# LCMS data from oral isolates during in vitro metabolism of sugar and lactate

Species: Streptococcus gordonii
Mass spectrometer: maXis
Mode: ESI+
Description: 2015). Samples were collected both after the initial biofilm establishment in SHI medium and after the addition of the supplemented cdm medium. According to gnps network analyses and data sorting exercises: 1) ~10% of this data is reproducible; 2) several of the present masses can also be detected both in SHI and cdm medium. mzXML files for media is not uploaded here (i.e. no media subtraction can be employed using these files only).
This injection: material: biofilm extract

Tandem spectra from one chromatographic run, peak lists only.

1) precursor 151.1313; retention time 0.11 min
# big peaks, 33-100%
135.1037
# mid-size peaks, 8-33%
120.0805 134.0950 136.1069 151.1306
# small peaks, 0-8%
106.0648 131.9999

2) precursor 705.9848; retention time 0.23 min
# big peaks, 33-100%
644.0096
# mid-size peaks, 8-33%
250.9595 283.0287 363.7475 437.1491 465.3699 478.9441 543.5306 565.9780 569.3684 589.1260 603.0272 604.7830 616.0133 643.9349 645.0125 648.2195 705.9783

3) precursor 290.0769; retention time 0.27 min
# big peaks, 33-100%
191.0382 200.0435
# mid-size peaks, 8-33%
110.0106 110.9760 124.9587 127.0385 158.9955 170.0350 182.9617 192.0410 209.0478 212.9505 237.0651
# small peaks, 0-8%
116.0080 128.0072 161.0252 169.0262 246.0715

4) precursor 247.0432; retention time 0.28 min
# big peaks, 33-100%
156.0362 191.0382 200.0456 247.0422
# mid-size peaks, 8-33%
109.0254 149.0066 150.0238 155.0255 157.0550 159.0657 170.0318 172.9727 201.0035 204.0549 204.9704 209.0538 218.0526 229.0281

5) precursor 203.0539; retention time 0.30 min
# big peaks, 33-100%
203.0514
# mid-size peaks, 8-33%
105.0353 112.0278 112.9911 113.0158 113.0332 126.0266 131.0034 138.0245 141.0241 145.0537 147.0352 156.0351 156.1723 157.0390 161.9830 191.0178 200.9718

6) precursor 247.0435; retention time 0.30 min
# big peaks, 33-100%
156.0357 191.0378 247.0413
# mid-size peaks, 8-33%
111.0190 130.9990 143.9484 147.0307 168.0186 170.0316 183.0393 191.0163 200.0451 201.0125 209.0459 210.0369 219.0204 229.0292 245.0702

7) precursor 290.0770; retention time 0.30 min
# big peaks, 33-100%
161.0256 182.9955 191.0368 200.0420 209.0468
# mid-size peaks, 8-33%
111.0253 113.0336 125.0154 128.0364 140.0178 148.0460 170.0342 174.9806 183.0231 184.0423 186.0620 194.9643 258.1480

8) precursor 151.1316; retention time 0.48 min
# big peaks, 33-100%
134.0957 135.1033
# mid-size peaks, 8-33%
110.0353 120.0798 132.0026 136.1080 151.1286
# small peaks, 0-8%
93.0595 107.0848 109.1168 121.0869 122.0938 128.0228 132.0899 136.0116

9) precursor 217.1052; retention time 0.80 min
# big peaks, 33-100%
217.1037
# mid-size peaks, 8-33%
100.9995 104.9843 115.0027 121.0650 126.9599 131.9985 133.9492 137.0744 165.0215 169.9563 177.9538 186.9235 187.0296 187.1273 189.9230 194.9402 215.1293

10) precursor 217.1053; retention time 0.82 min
# big peaks, 33-100%
217.1020
# mid-size peaks, 8-33%
105.0699 111.1154 125.9863 131.0011 134.9438 138.0572 154.9361 164.0310 174.9872 176.9384 192.9997 196.1359 196.8696 199.9955 206.9190 215.1176
# small peaks, 0-8%
193.9929

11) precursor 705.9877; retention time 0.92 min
# big peaks, 33-100%
644.0102
# mid-size peaks, 8-33%
311.9502 359.2443 369.2985 399.8320 463.3451 477.9771 494.8888 508.4127 516.0021 532.8970 602.0788 616.0274 622.0344 644.3382 645.0094 656.0251 705.9912

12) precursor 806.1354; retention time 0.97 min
# big peaks, 33-100%
185.1142
# mid-size peaks, 8-33%
163.0358 182.1115 186.0157 186.0727 186.1159 385.2355 478.8783 600.9952 604.8998 622.0239 623.0270 644.0067 652.0806 720.2380 751.0422 762.9243 796.9430

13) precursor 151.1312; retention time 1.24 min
# big peaks, 33-100%
135.1032
# mid-size peaks, 8-33%
120.0822 134.0952 151.1297
# small peaks, 0-8%
106.0617 118.9198 121.0820 128.0161 132.0025 136.1045 143.0020 148.1125

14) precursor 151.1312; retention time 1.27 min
# big peaks, 33-100%
135.1033
# mid-size peaks, 8-33%
106.0596 110.0034 119.0240 121.0833 122.0942 132.0030 134.0970 135.0154 136.1084 151.1294
# small peaks, 0-8%
103.0539 110.9770 120.0829

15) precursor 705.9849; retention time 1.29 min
# big peaks, 33-100%
644.0101
# mid-size peaks, 8-33%
398.9808 450.8781 484.9467 496.4530 502.0159 538.0134 550.1153 557.9899 564.0142 592.4437 601.0245 602.0218 612.9835 622.0239 629.9760 631.4755 645.0159

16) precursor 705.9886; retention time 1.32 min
# big peaks, 33-100%
644.0074 645.0117
# mid-size peaks, 8-33%
139.1560 221.0750 380.9196 401.6647 480.8838 488.4636 491.9446 493.9021 504.9722 540.0049 563.1071 602.0156 622.0309 622.0662 689.9952 705.9850

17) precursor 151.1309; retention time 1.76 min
# big peaks, 33-100%
134.0941 135.1031 136.1079 151.1295
# mid-size peaks, 8-33%
90.9786 93.0672 106.0616 110.9796 116.9315 120.0775 121.0847 132.0003 133.9261 133.9768 135.1251 138.0501 139.9789 149.0744

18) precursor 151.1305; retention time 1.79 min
# big peaks, 33-100%
135.1035
# mid-size peaks, 8-33%
114.9898 120.0825 122.1074 132.0011 134.0972 136.1050 138.0922 139.0621 151.1308
# small peaks, 0-8%
110.0105 110.9749 121.0826 134.9437

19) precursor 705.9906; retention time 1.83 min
# big peaks, 33-100%
644.0104
# mid-size peaks, 8-33%
255.0302 456.0036 473.8875 481.9232 539.9866 572.9876 582.0151 596.7291 602.0195 622.0243 622.0787 627.4113 643.4396 644.8771 645.0084 646.0162 705.9882

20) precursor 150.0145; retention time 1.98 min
# big peaks, 33-100%
135.1034
# mid-size peaks, 8-33%
106.0392 110.0064 122.0129 127.0317 132.0040 132.9537 134.0951 136.1062 146.0261 150.0150
# small peaks, 0-8%
120.0809 129.0179 133.0019 141.9212 148.1090

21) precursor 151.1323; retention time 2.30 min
# big peaks, 33-100%
135.1036 151.1314
# mid-size peaks, 8-33%
120.0800 122.0239 132.0034 134.0966 136.1103
# small peaks, 0-8%
79.8937 106.0084 110.0085 119.0718 121.0935 127.0003 130.9625 131.9276 133.0823 146.9945

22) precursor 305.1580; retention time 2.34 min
# big peaks, 33-100%
305.1540
# mid-size peaks, 8-33%
109.0981 160.0511 161.1305 173.9754 175.1481 187.0242 195.0004 202.8965 204.9570 220.9420 245.1201 249.8822 257.1066 257.1513 281.9147 286.2789 295.9049

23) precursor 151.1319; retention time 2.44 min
# big peaks, 33-100%
135.1046
# mid-size peaks, 8-33%
92.8983 107.0684 121.0861 130.9988 132.0053 134.0954 136.1050 140.0072 149.0599 151.1319
# small peaks, 0-8%
104.0138 106.0617 120.0782 129.1693 135.1704

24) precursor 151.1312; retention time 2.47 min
# big peaks, 33-100%
135.1038 151.1300
# mid-size peaks, 8-33%
93.0653 106.0658 120.0841 128.0228 128.9817 134.0950
# small peaks, 0-8%
91.0565 110.0084 110.9749 118.0014 118.9698 121.0879 122.0926 130.9670 133.0042 136.1073

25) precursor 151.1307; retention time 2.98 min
# big peaks, 33-100%
135.1030
# mid-size peaks, 8-33%
91.0546 93.0596 120.0815 122.0976 128.0207 132.0060 134.0953 136.1065 151.1315
# small peaks, 0-8%
129.0157 134.9439 141.0785

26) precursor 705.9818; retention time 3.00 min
# big peaks, 33-100%
644.0060
# mid-size peaks, 8-33%
257.8860 314.9207 331.1265 364.4310 383.4527 504.9994 537.9769 555.4547 573.9410 591.3403 609.5151 613.4325 621.1957 637.9592 645.0015 685.9449 705.9753

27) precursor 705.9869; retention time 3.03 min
# big peaks, 33-100%
644.0100
# mid-size peaks, 8-33%
129.9850 309.0782 312.9953 325.2031 335.2424 386.3460 422.3260 440.8894 479.9855 622.9728 633.8438 644.9996 646.0222 648.5792 648.6349 680.3790 705.9800

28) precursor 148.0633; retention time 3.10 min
# big peaks, 33-100%
135.1034
# mid-size peaks, 8-33%
94.0780 106.0036 118.0621 120.0808 125.0144 125.0945 128.9524 130.9648 132.0032 134.0981 134.1291
# small peaks, 0-8%
133.0296 134.0184 135.9492 136.1055

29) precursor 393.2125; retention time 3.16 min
# big peaks, 33-100%
393.2090
# mid-size peaks, 8-33%
184.9724 224.9896 229.9180 242.9160 244.9458 247.0966 247.9326 250.9753 277.9060 278.8624 278.9621 281.8314 302.9787 309.1643 311.1672 330.0953 357.0978

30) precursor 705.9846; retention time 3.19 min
# big peaks, 33-100%
644.0087
# mid-size peaks, 8-33%
304.2167 467.0673 470.0269 481.9454 504.8341 533.8628 535.9572 538.9977 560.2635 600.3716 602.0258 622.0494 643.9299 645.0088 662.5054 697.0032 705.9914

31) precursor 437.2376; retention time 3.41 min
# big peaks, 33-100%
437.2343
# mid-size peaks, 8-33%
103.0722 136.9162 151.0200 154.0531 204.9457 204.9828 209.9332 231.9686 234.9639 246.9746 278.9421 280.0034 281.1436 346.9934 356.1845 365.0164
# small peaks, 0-8%
415.9415

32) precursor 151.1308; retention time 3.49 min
# big peaks, 33-100%
135.1028
# mid-size peaks, 8-33%
103.0540 134.0939 151.1301
# small peaks, 0-8%
49.0134 88.0134 99.9861 118.0663 120.0832 122.0987 131.9254 132.0809 136.1124 146.9970

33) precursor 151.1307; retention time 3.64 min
# big peaks, 33-100%
134.0957 135.1032
# mid-size peaks, 8-33%
120.0806 121.0855 122.0635 128.0184 134.9415 136.1066 151.1294
# small peaks, 0-8%
90.9749 109.0836 122.0986 137.1118 149.0114 149.1256

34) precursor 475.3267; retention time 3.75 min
# big peaks, 33-100%
475.3237
# mid-size peaks, 8-33%
158.9502 188.9233 231.8987 254.9219 285.9422 301.0762 334.9034 335.3916 349.9057 362.0488 363.9333 386.2362 389.1085 392.0703 404.0575 407.1960 449.9237

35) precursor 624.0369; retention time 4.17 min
# big peaks, 33-100%
622.0289
# mid-size peaks, 8-33%
540.0043
# small peaks, 0-8%
455.9871 477.9897 558.0131

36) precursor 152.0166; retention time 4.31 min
# big peaks, 33-100%
135.1021 150.1276
# mid-size peaks, 8-33%
110.0111 134.0960 134.9415 152.0142
# small peaks, 0-8%
104.0464 116.0530 119.0328 119.0697 128.9840 130.0826 132.0079 136.0698 136.1086 148.1091 150.0262 150.1579

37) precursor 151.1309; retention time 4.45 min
# big peaks, 33-100%
134.0962 135.1029
# mid-size peaks, 8-33%
103.0541 107.0706 111.0107 112.0047 119.0394 128.0140 128.9841 132.0011 135.1296 136.1062 149.1136 151.1270
# small peaks, 0-8%
121.0871 122.0174 124.0128 148.1067

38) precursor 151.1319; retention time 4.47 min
# big peaks, 33-100%
135.1031
# mid-size peaks, 8-33%
120.0813 134.0945 136.1046 151.1308
# small peaks, 0-8%
48.9243 93.0692 106.0638 107.0849 119.0697 130.0622 130.9625 132.0020

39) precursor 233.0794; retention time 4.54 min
# big peaks, 33-100%
233.0770
# mid-size peaks, 8-33%
89.9358 103.9496 126.0982 128.9864 132.9011 140.9226 142.0139 143.0046 158.0434 158.9604 174.9851 178.9963 191.1100 194.9284 205.0171 212.0089 231.0815

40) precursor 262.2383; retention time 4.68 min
# big peaks, 33-100%
262.2365
# mid-size peaks, 8-33%
102.0886 200.2019 201.2018
# small peaks, 0-8%
100.9936 102.0202 135.1243 156.9643 170.0499 178.9030 194.9311 200.1669 204.9685 217.0985 219.0588 231.1146 237.0766 244.9084

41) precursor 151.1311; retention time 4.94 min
# big peaks, 33-100%
134.0963 135.1038
# mid-size peaks, 8-33%
120.0798 136.1091 151.1330
# small peaks, 0-8%
88.9626 93.0692 93.0826 137.1142

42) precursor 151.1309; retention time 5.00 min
# big peaks, 33-100%
135.1037
# mid-size peaks, 8-33%
120.0796 134.0957 136.1066 151.1289
# small peaks, 0-8%
95.0748 106.0665 107.0767 110.0103 110.9741 116.9295 122.0915 126.0066 132.0002 148.1080

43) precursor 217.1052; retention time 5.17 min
# big peaks, 33-100%
217.1032
# mid-size peaks, 8-33%
98.1006 98.9758 104.0079 128.9502 128.9863 140.9439 172.0150 174.9930 192.9995 195.0702 196.9845 215.1267 215.2201
# small peaks, 0-8%
177.0049

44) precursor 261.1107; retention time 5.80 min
# big peaks, 33-100%
261.1082
# mid-size peaks, 8-33%
138.0037 234.0438
# small peaks, 0-8%
100.9877 101.9490 115.9589 158.0535 172.9273 175.0273 186.0867 204.1064 206.9710 211.0018 216.9932 225.0317 238.9406 241.1113 249.0937

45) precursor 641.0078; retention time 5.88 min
# big peaks, 33-100%
156.9395 239.9353 329.9329 331.2066 351.9009 412.9802 460.4761 464.8983 468.4538 468.9062 485.8773 511.8525 564.1904 584.9171 586.8392 598.4475 602.0606 622.0666

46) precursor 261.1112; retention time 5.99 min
# big peaks, 33-100%
261.1086
# small peaks, 0-8%
59.8911 120.0665 144.9724 166.9884 180.9453 180.9881 181.1220 189.0740 196.9202 196.9537 202.9166 214.2144 219.1030 237.0308 244.9240 246.1215 259.1757

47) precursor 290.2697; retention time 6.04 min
# big peaks, 33-100%
228.2311 290.2669
# mid-size peaks, 8-33%
184.0101 208.9195 258.1259 258.9676 272.2696
# small peaks, 0-8%
166.9833 177.1479 189.0083 201.8605 201.9454 208.1665 229.9785 251.1394 271.1759 283.8331 288.1545

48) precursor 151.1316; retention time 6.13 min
# big peaks, 33-100%
134.0956 135.1034
# mid-size peaks, 8-33%
120.0804 136.1053 151.1308
# small peaks, 0-8%
110.9764 118.0665 148.1117

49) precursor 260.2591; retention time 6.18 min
# big peaks, 33-100%
260.2587
# mid-size peaks, 8-33%
97.9489 101.9479 106.0885 112.9906 141.9523 169.0523 174.8878 188.9209 189.9343 202.9677 221.9374 226.0718 233.9767 237.0208 237.9510 246.1092 250.1312

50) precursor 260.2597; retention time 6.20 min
# big peaks, 33-100%
260.2561
# mid-size peaks, 8-33%
106.0864 130.9968 134.9417 143.9940 154.0767 165.0601 169.1351 184.9454 186.9211 197.0096 204.0039 220.9335 245.1204 250.0997 258.2539
# small peaks, 0-8%
235.1533 238.9467

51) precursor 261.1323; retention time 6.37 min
# big peaks, 33-100%
261.1301
# mid-size peaks, 8-33%
103.0603 158.9230 174.9905 175.1301 180.9482 180.9830 199.0430 212.0062 213.9114 222.1748 236.9544 237.0249 239.0546 241.0434 242.0580 256.9413 259.1632

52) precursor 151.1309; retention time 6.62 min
# big peaks, 33-100%
134.0956 135.1036 151.1308
# mid-size peaks, 8-33%
120.0814 136.1068
# small peaks, 0-8%
106.0352 106.0680 110.9730 114.9666 119.0199 121.0806 132.0033 134.9417 137.1097 147.0768

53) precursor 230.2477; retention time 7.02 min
# big peaks, 33-100%
230.2474
# mid-size peaks, 8-33%
212.2361
# small peaks, 0-8%
101.9600 135.9678 141.0692 143.9487 143.9988 158.9605 166.0050 170.0111 175.0747 186.2197 190.9643 195.0424 202.1293 213.0941 213.2423 213.9171

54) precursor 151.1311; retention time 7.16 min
# big peaks, 33-100%
134.0955 135.1038
# mid-size peaks, 8-33%
120.0804 136.1080 151.1309
# small peaks, 0-8%
121.0884

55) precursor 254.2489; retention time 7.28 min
# big peaks, 33-100%
254.2457
# mid-size peaks, 8-33%
117.9994 147.0164 153.1530 157.0667 181.1998 184.9509 194.0015 195.0202 204.9573 213.2132 224.9062 229.1313 229.9273 232.9307 232.9914 243.0807 244.8712

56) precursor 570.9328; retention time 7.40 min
# big peaks, 33-100%
316.9286 318.9265
# mid-size peaks, 8-33%
178.0949 244.7280 317.9247 318.1646 320.9217 334.9349 336.9331 368.9246 370.3901 385.7013 422.4042 458.0237 458.0748 478.5658 504.8614 511.0693

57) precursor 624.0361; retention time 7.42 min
# big peaks, 33-100%
622.0290
# mid-size peaks, 8-33%
540.0062
# small peaks, 0-8%
393.9693 415.9713 455.9875 475.9932 558.0176

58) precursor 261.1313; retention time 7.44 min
# big peaks, 33-100%
261.1317
# mid-size peaks, 8-33%
101.9460 112.9335 145.9831 160.0287 162.9371 169.0989 184.0102 187.0191 197.9774 198.9391 212.9547 219.1180 222.0828 229.9515 233.9707 237.1321 249.1000

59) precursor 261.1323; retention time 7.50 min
# big peaks, 33-100%
261.1301
# mid-size peaks, 8-33%
107.0521 120.0774 145.9638 160.9187 167.9827 176.9070 177.9515 178.1719 180.8865 202.9706 219.0620 233.0370 235.0007 236.9420 254.0717 254.1732 259.2801

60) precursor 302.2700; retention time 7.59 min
# big peaks, 33-100%
300.2880 302.2689
# mid-size peaks, 8-33%
158.0710 166.9859 171.9655 175.0010 204.1575 209.0951 224.1309 242.2442 243.9037 251.1332 272.9980 276.9847 278.1120 281.9720 285.2196 287.9858

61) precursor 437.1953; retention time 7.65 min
# big peaks, 33-100%
437.1914
# mid-size peaks, 8-33%
135.0042 284.9576 357.2525 425.9910
# small peaks, 0-8%
154.9538 160.0565 181.0954 191.9944 204.9831 291.1931 297.9288 337.2940 341.7900 355.9597 377.2317 426.4882 435.2294

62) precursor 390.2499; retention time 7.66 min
# big peaks, 33-100%
390.2484
# mid-size peaks, 8-33%
204.9203 214.1232 234.2844 265.9350 280.0471 340.0225 359.0150 369.0164
# small peaks, 0-8%
132.0902 165.9794 180.9160 186.1305 212.1394 212.1597 230.1552 330.9942 352.8013

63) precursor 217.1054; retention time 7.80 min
# big peaks, 33-100%
217.1034
# mid-size peaks, 8-33%
105.0008 110.9563 112.0386 117.0545 117.0717 130.9969 167.0375 181.9965 194.9119 199.0627 201.0416
# small peaks, 0-8%
100.9897 129.0634 156.9595 195.2372 215.1152 215.1503

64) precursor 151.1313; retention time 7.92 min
# big peaks, 33-100%
134.0956 135.1041
# mid-size peaks, 8-33%
120.0801 136.1073 151.1297

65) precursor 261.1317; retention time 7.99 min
# big peaks, 33-100%
203.1399 261.1295
# mid-size peaks, 8-33%
101.0098 135.9726 175.9159 185.1920 206.7622 207.9601 209.0435 214.9197 219.1004 223.1876 259.1280
# small peaks, 0-8%
115.0328 154.9762 191.0195 220.0323 236.9668

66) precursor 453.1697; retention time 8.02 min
# big peaks, 33-100%
453.1663
# mid-size peaks, 8-33%
242.0486 349.9586 436.3387
# small peaks, 0-8%
140.9464 180.9991 213.0013 225.9702 239.8984 257.0912 280.9138 300.0422 335.0936 348.0105 366.2043 394.3483 423.0591 430.9428

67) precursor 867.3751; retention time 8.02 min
# big peaks, 33-100%
453.1655
# mid-size peaks, 8-33%
454.1695 455.1669
# small peaks, 0-8%
456.1769

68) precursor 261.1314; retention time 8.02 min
# big peaks, 33-100%
261.1287
# mid-size peaks, 8-33%
82.9104 101.9500 107.0810 133.0848 162.0568 175.0669 176.0663 178.9965 202.9763 219.0914 235.0833 245.1268
# small peaks, 0-8%
159.0635 172.1170 200.9231 204.1462 207.9371

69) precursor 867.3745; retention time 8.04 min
# big peaks, 33-100%
453.1645 454.1672
# mid-size peaks, 8-33%
203.0018 245.0893 396.4535 430.9426 437.2015 455.1729 456.1791 466.9689 472.8015 590.1222 594.8599 664.9006 697.9395 740.8304 823.7353
# small peaks, 0-8%
841.8610

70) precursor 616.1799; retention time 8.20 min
# big peaks, 33-100%
557.1642 616.1746
# mid-size peaks, 8-33%
498.1484 558.1673 559.1620
# small peaks, 0-8%
161.9808 219.0207 257.0049 265.9544 365.1308 418.7472 474.0616 474.9893 497.5011 543.1276 556.1688 580.9960 614.1714

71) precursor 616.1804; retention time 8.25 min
# big peaks, 33-100%
557.1618 616.1766
# mid-size peaks, 8-33%
558.1672 614.1771
# small peaks, 0-8%
204.8947 367.2026 379.9810 412.9438 442.3413 484.1505 484.8689 498.1510 499.1441 543.1362 555.1658 559.1700 559.2204 560.1747

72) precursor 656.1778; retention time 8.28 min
# big peaks, 33-100%
557.1623 616.1751 617.1749
# mid-size peaks, 8-33%
134.9996 240.1173 339.2376 341.2126 348.8426 407.9724 418.4746 514.8649 557.2112 558.1623 570.6284 571.6843 614.1771 618.1882 630.9820

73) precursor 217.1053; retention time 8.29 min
# big peaks, 33-100%
217.1042
# mid-size peaks, 8-33%
100.9898 128.9874 130.9969 133.9311 134.0901 136.9723 146.9611 171.9708 172.9457 173.1342 174.9985 186.1221 193.0023 195.0843 200.8526 201.0219
# small peaks, 0-8%
132.9793

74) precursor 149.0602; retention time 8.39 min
# big peaks, 33-100%
135.1042
# mid-size peaks, 8-33%
105.0328 120.0803 134.0961 149.0602
# small peaks, 0-8%
121.0820 136.1085
